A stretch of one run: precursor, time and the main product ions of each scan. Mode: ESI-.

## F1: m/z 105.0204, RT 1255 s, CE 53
mz <- c(59.0137, 68.8308, 74.8786, 91.9925)
intensity <- c(100, 10, 11, 36)

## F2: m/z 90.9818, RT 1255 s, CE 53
mz <- c(51.2895, 57.9455, 60.5436, 77.3962)
intensity <- c(77, 91, 96, 100)

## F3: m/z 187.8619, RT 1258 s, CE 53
mz <- c(61.9884, 141.8694, 159.8799, 187.8621)
intensity <- c(100, 59, 39, 4)

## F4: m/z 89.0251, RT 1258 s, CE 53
mz <- c(54.6746, 71.0142, 71.8849, 80.4766, 89.0251)
intensity <- c(1, 3, 2, 2, 100)

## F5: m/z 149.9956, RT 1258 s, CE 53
mz <- c(50.0413, 50.2882, 50.4095, 51.1349, 64.3874, 69.8655, 71.0380, 74.5596, 76.8339, 85.6125, 93.3396, 149.9955)
intensity <- c(71, 75, 82, 79, 71, 74, 84, 89, 85, 79, 90, 100)

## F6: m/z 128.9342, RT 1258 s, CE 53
mz <- c(63.9923, 74.0355, 78.9065, 84.9437, 91.9911, 110.9453)
intensity <- c(20, 20, 18, 100, 28, 20)

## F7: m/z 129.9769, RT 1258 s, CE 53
mz <- c(61.9884, 87.9014, 91.0535, 91.9913, 94.9194)
intensity <- c(100, 3, 3, 9, 3)

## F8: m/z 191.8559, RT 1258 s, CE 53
mz <- c(49.9993, 58.9506, 61.9883, 64.0704, 145.8633, 163.8741)
intensity <- c(3, 4, 100, 5, 36, 18)

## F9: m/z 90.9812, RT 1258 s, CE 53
mz <- c(51.6798, 53.2760, 57.1061, 67.1749, 72.4016, 83.4280)
intensity <- c(85, 93, 81, 83, 100, 93)

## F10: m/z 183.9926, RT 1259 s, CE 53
mz <- c(57.9756, 64.0053, 68.9959, 69.9993, 91.9934, 112.0114, 112.9872, 113.9903)
intensity <- c(26, 10, 100, 44, 14, 11, 16, 31)

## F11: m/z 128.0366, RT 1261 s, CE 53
mz <- c(50.2136, 70.9193, 84.5539, 91.9913, 102.3718, 120.7409, 124.2913, 128.0367)
intensity <- c(5, 7, 6, 9, 6, 7, 7, 100)

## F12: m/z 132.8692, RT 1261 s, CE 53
mz <- c(68.9958, 77.9392, 115.0054, 120.8727, 132.8692)
intensity <- c(58, 10, 16, 11, 100)

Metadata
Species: Mus musculus
Instrument: Thermo Q Exactive Orbitrap
Treatment: intracerebroventricular leptin
Time: 4 h after injection
Material: duodenum intestinal content
Dose: 3 µg per mouse
Sample: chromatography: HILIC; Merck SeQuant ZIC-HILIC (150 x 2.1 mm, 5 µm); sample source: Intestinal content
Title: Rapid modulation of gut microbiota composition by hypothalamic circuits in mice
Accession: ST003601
